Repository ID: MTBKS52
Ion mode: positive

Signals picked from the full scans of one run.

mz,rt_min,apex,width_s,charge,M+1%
708.362,7.15,2.9e1,4,-,-
311.216,7.15,2.3e1,2,-,-
594.290,7.15,1.5e1,4,-,-
267.067,7.15,3.9e1,4,-,-
159.120,7.15,2.8e1,5,-,-
213.150,7.15,2.7e1,3,-,-
367.191,7.15,1.9e1,6,-,-
732.360,7.15,1.8e1,3,-,-
133.101,7.15,1.3e1,3,-,-
257.193,7.16,3.6e1,4,-,-
235.173,7.16,2.9e1,5,-,-
387.151,7.16,2.4e1,5,-,-
171.106,7.16,2.0e1,4,-,-
167.143,7.16,1.4e1,5,-,-
374.292,7.17,3.7e1,5,-,-
709.384,7.17,1.4e1,4,-,-
308.090,7.17,1.2e1,4,-,-
177.128,7.18,3.4e1,4,-,-
382.146,7.18,1.5e1,5,-,-
698.345,7.18,1.1e1,2,-,-
557.164,7.20,2.6e1,5,-,-
115.965,7.20,2.0e1,12,-,-
497.145,7.20,3.8e1,3,-,-
186.958,7.23,4.5e1,3,-,-
112.963,7.23,1.4e1,5,-,-
111.519,7.25,1.0e1,9,-,-
114.969,7.26,1.4e1,12,-,-
139.988,7.28,1.9e1,4,-,-
172.000,7.28,1.5e1,8,-,-
143.966,7.28,1.2e1,9,-,-
111.983,7.29,2.3e1,5,-,-
112.955,7.31,1.1e1,3,-,-
169.978,7.31,2.3e1,9,-,-
156.970,7.34,1.1e1,3,-,-
111.985,7.35,2.9e1,15,-,-
226.182,7.37,1.7e1,4,-,-
110.019,7.39,2.3e1,39,-,-
171.995,7.39,1.9e1,5,-,-
114.970,7.39,1.2e1,7,-,-
100.509,7.41,1.7e1,36,-,-
112.962,7.43,1.4e1,8,-,-
396.216,7.43,1.2e1,6,-,-
111.520,7.43,1.1e1,15,-,-
156.969,7.44,1.5e1,4,-,-
139.987,7.48,1.8e1,7,-,-
165.129,7.50,4.5e1,6,-,-
145.934,7.50,1.4e1,4,-,-
165.126,7.51,5.2e1,6,1,14
283.061,7.51,1.7e1,4,-,-
154.996,7.51,1.6e1,5,-,-
279.089,7.51,1.1e1,4,-,-
186.962,7.53,5.0e1,5,-,-
147.120,7.53,3.1e1,4,-,-
112.955,7.54,1.3e1,2,-,-
154.991,7.55,1.8e1,8,-,-
612.299,7.56,2.5e1,7,-,-
843.227,7.56,1.2e1,5,-,-
151.112,7.58,1.9e1,3,-,-
367.153,7.59,3.4e1,3,1,24
159.115,7.59,3.0e1,5,-,-
389.166,7.59,2.9e1,6,-,-
712.406,7.59,2.5e1,4,1,64
489.358,7.59,2.1e1,3,-,-
369.189,7.59,1.7e1,3,-,-
278.219,7.59,5.1e1,7,1,14
718.408,7.59,3.7e1,4,-,-
267.070,7.59,3.7e1,7,-,-
196.145,7.59,2.9e1,5,-,-
253.077,7.59,2.3e1,3,-,-
426.179,7.59,2.1e1,6,-,-
325.102,7.59,1.0e1,3,-,-
597.302,7.59,1.0e1,3,-,-
507.363,7.60,3.7e1,4,-,-
167.145,7.60,2.1e1,5,-,-
114.969,7.60,1.4e1,9,-,-
348.278,7.61,2.2e1,2,-,-
384.163,7.61,1.7e1,4,-,-
259.208,7.61,1.6e1,6,-,-
607.469,7.61,1.5e1,4,-,-
363.293,7.62,1.1e1,4,-,-
182.983,7.63,1.0e1,4,-,-
169.981,7.64,1.5e1,12,-,-
323.089,7.64,1.1e1,3,-,-
111.983,7.64,2.0e1,5,-,-
600.317,7.66,1.4e1,4,-,-
599.328,7.67,2.4e1,4,-,-
485.244,7.68,4.4e1,3,-,-
133.102,7.68,3.0e1,6,-,-
121.105,7.68,2.0e1,4,-,-
504.215,7.68,1.8e1,4,-,-
109.103,7.68,1.3e1,9,-,-
137.134,7.69,3.4e1,5,-,-
273.083,7.69,3.3e1,4,-,-
135.115,7.69,2.1e1,7,-,-
310.097,7.69,1.9e1,5,-,-
105.070,7.69,1.4e1,4,-,-
268.080,7.70,2.8e1,7,-,-
273.089,7.70,2.8e1,4,-,-
135.121,7.70,2.5e1,6,-,-
750.315,7.70,2.1e1,3,-,-
